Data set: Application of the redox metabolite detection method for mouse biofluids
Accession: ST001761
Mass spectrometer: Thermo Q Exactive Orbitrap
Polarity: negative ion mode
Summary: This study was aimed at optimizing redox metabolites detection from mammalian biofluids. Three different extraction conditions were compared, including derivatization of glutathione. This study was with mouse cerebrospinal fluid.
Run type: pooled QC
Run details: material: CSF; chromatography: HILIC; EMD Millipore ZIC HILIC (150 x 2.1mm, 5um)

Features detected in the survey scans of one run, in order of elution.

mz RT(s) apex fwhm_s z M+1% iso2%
74.991 303 9.8e4 75 - - -
169.123 303 3.7e4 44 - - -
107.050 303 3.5e4 15 - - -
130.931 303 3.3e4 18 - - -
221.182 303 3.1e4 7 - - -
234.158 303 2.8e4 9 - - -
184.968 303 2.4e4 8 - - -
454.318 303 2.3e4 23 - - -
124.040 303 2.3e4 8 - - -
236.174 303 2.1e4 12 - - -
350.110 303 2.1e4 15 - - -
125.024 303 1.9e4 15 - - -
116.080 305 4.0e4 98 - - -
122.033 305 3.9e4 53 - - -
163.113 305 3.8e4 29 - - -
298.156 305 3.2e4 6 - - -
144.975 305 2.4e4 12 - - -
197.155 305 2.2e4 8 - - -
472.913 305 1.9e4 5 - - -
395.007 305 1.8e4 9 - - -
522.911 306 5.3e4 50 - - -
149.010 306 3.8e4 59 - - -
134.047 306 3.7e4 14 - - -
241.145 306 3.2e4 15 - - -
159.066 306 2.3e4 6 - - -
126.020 306 2.2e4 8 - - -
125.097 306 2.1e4 6 - - -
250.057 306 2.1e4 8 - - -
295.265 306 1.8e4 9 - - -
93.035 308 2.0e5 84 - - -
87.045 308 1.9e5 196 - - -
114.020 308 4.1e4 104 - - -
155.071 308 3.3e4 30 - - -
173.082 308 3.0e4 6 - - -
96.009 308 2.9e4 20 - - -
131.071 308 2.2e4 6 - - -
124.004 309 5.1e4 17 - - -
91.040 309 3.1e4 53 - - -
105.936 309 2.0e4 9 - - -
227.129 309 2.0e4 9 - - -
238.128 309 1.9e4 8 - - -
586.993 311 4.6e4 44 - - -
199.134 311 3.0e4 18 - - -
562.905 311 2.4e4 15 - - -
456.940 312 1.4e5 51 - - -
183.103 312 3.6e4 51 - - -
137.941 312 2.8e4 30 - - -
78.967 312 2.1e4 6 - - -
89.021 314 8.8e4 8 - - -
217.035 314 3.7e4 27 - - -
134.047 314 2.7e4 8 - - -
227.129 314 2.1e4 3 - - -
236.005 314 2.1e4 12 - - -
157.051 314 1.9e4 9 - - -
295.264 314 1.8e4 6 - - -
145.087 314 1.8e4 11 - - -
156.030 315 1.7e5 27 - - -
96.977 315 1.6e5 23 - - -
186.046 315 6.8e4 23 - - -
116.035 315 3.6e4 38 - - -
159.066 315 2.6e4 29 - - -
171.015 315 2.1e4 12 - - -
225.150 315 1.8e4 9 - - -
261.996 317 3.7e4 5 - - -
277.996 317 2.7e4 6 - - -
167.994 317 2.6e4 24 - - -
160.062 317 2.4e4 21 - - -
124.040 317 2.1e4 9 - - -
233.191 317 2.0e4 12 - - -
394.923 317 1.9e4 5 - - -
127.076 318 4.3e4 172 - - -
220.936 318 3.3e4 17 - - -
257.963 318 3.2e4 11 - - -
204.913 318 3.1e4 38 - - -
182.010 318 3.1e4 30 - - -
307.004 318 2.7e4 4 - - -
149.061 318 2.7e4 15 - - -
126.020 318 2.6e4 14 - - -
123.009 318 2.2e4 12 - - -
89.022 320 7.8e4 6 - - -
111.045 320 2.8e4 41 - - -
244.986 320 2.0e4 12 - - -
236.105 320 1.8e4 17 - - -
89.027 321 9.4e4 15 - - -
188.939 321 7.1e4 59 - - -
124.004 321 4.7e4 11 - - -
223.134 321 3.3e4 5 - - -
127.004 321 2.6e4 38 - - -
321.211 321 2.5e4 9 - - -
127.040 321 2.4e4 9 - - -
213.982 321 2.1e4 17 - - -
166.051 321 2.0e4 11 - - -
216.979 321 2.0e4 9 - - -
249.171 321 2.0e4 6 - - -
244.906 321 1.9e4 6 - - -
288.917 321 1.8e4 15 - - -
91.029 323 8.3e4 30 - - -
162.960 323 4.0e4 57 - - -
187.061 323 3.1e4 21 - - -
321.985 323 3.0e4 6 - - -
181.992 323 2.7e4 17 - - -
276.932 323 2.3e4 14 - - -
89.027 324 7.9e4 9 - - -
86.000 324 3.0e4 56 - - -
289.037 324 2.8e4 6 - - -
127.051 324 2.1e4 12 - - -
490.411 326 2.5e4 3 - - -
157.051 326 2.1e4 9 - - -
207.012 326 2.1e4 15 - - -
372.971 327 2.9e4 36 - - -
103.015 327 2.1e4 12 - - -
350.993 329 2.6e4 45 - - -
99.009 329 1.0e5 6 - - -
153.992 330 8.8e4 21 - - -
258.921 330 6.0e4 36 - - -
228.932 330 5.7e4 36 - - -
193.072 330 5.2e4 17 - - -
272.002 330 4.4e4 5 - - -
134.047 330 4.0e4 6 - - -
130.931 330 3.5e4 15 - - -
239.140 330 3.4e4 22 - - -
293.997 330 2.9e4 14 - - -
336.899 330 2.7e4 4 - - -
320.896 330 2.6e4 6 - - -
395.390 330 2.4e4 6 - - -
294.904 330 2.3e4 6 - - -
587.997 330 2.2e4 6 - - -
365.976 330 2.2e4 6 - - -
277.975 330 2.1e4 6 - - -
228.951 330 1.8e4 6 - - -
141.056 330 1.8e4 18 - - -
351.959 330 1.8e4 12 - - -
303.974 332 1.6e5 3 - - -
276.988 332 1.4e5 3 - - -
531.943 332 9.0e4 3 - - -
321.985 332 7.7e4 3 - - -
398.955 332 7.3e4 4 - - -
432.921 332 2.8e4 6 - - -
584.977 332 2.5e4 13 - - -
155.001 332 8.6e4 9 - - -
173.082 332 2.3e4 12 - - -
123.902 332 2.2e4 39 - - -
144.976 332 2.2e4 12 - - -
457.943 332 2.2e4 6 - - -
213.143 332 2.1e4 14 - - -
123.045 332 2.1e4 14 - - -
130.087 333 9.8e4 21 - - -
194.082 333 4.0e4 65 - - -
89.028 333 3.4e4 8 - - -
149.061 335 2.6e4 32 - - -
127.040 335 2.5e4 11 - - -
196.011 335 2.5e4 12 - - -
170.010 335 2.4e4 18 - - -
125.024 335 2.3e4 14 - - -
155.071 335 2.1e4 6 - - -
112.040 335 2.0e4 27 - - -
199.134 335 2.0e4 11 - - -
157.051 335 1.9e4 9 - - -
137.941 335 1.9e4 11 - - -
206.950 336 4.4e4 44 - - -
156.943 336 3.2e4 41 - - -
131.071 336 2.6e4 9 - - -
126.020 336 2.5e4 18 - - -
201.113 336 2.4e4 26 - - -
298.914 338 3.0e4 12 - - -
562.905 338 2.1e4 4 - - -
307.264 338 2.0e4 12 - - -
260.993 339 1.5e5 3 1 17 -
394.944 339 8.2e4 3 - - -
394.987 339 6.3e4 3 - - -
427.940 339 5.6e4 3 - - -
276.988 339 5.4e4 3 - - -
661.122 339 4.9e4 3 - - -
428.933 339 3.5e4 3 - - -
398.968 339 2.9e4 3 - - -
231.014 339 3.4e4 11 - - -
207.012 339 2.4e4 9 - - -
146.966 339 1.9e4 11 - - -
150.002 341 1.1e5 41 - - -
86.025 341 2.2e4 14 - - -
177.041 342 2.2e5 26 - - -
386.973 342 9.0e4 25 - - -
167.005 342 7.4e4 32 - - -
155.002 342 7.4e4 11 - - -
426.966 342 2.7e4 18 - - -
134.047 342 2.5e4 15 - - -
230.010 344 2.7e5 35 - - -
260.993 344 2.4e5 4 - - -
123.999 344 1.9e5 33 - - -
812.923 344 1.8e5 6 - - -
321.001 344 9.7e4 27 - - -
362.993 344 9.0e4 5 - - -
275.013 344 7.6e4 5 - - -
165.997 344 6.7e4 35 - - -
197.031 344 6.5e4 30 - - -
586.994 344 5.7e4 4 - - -
834.905 344 5.5e4 6 - - -
661.122 344 5.1e4 3 - - -
232.974 344 5.0e4 4 - - -
181.992 344 4.0e4 18 - - -
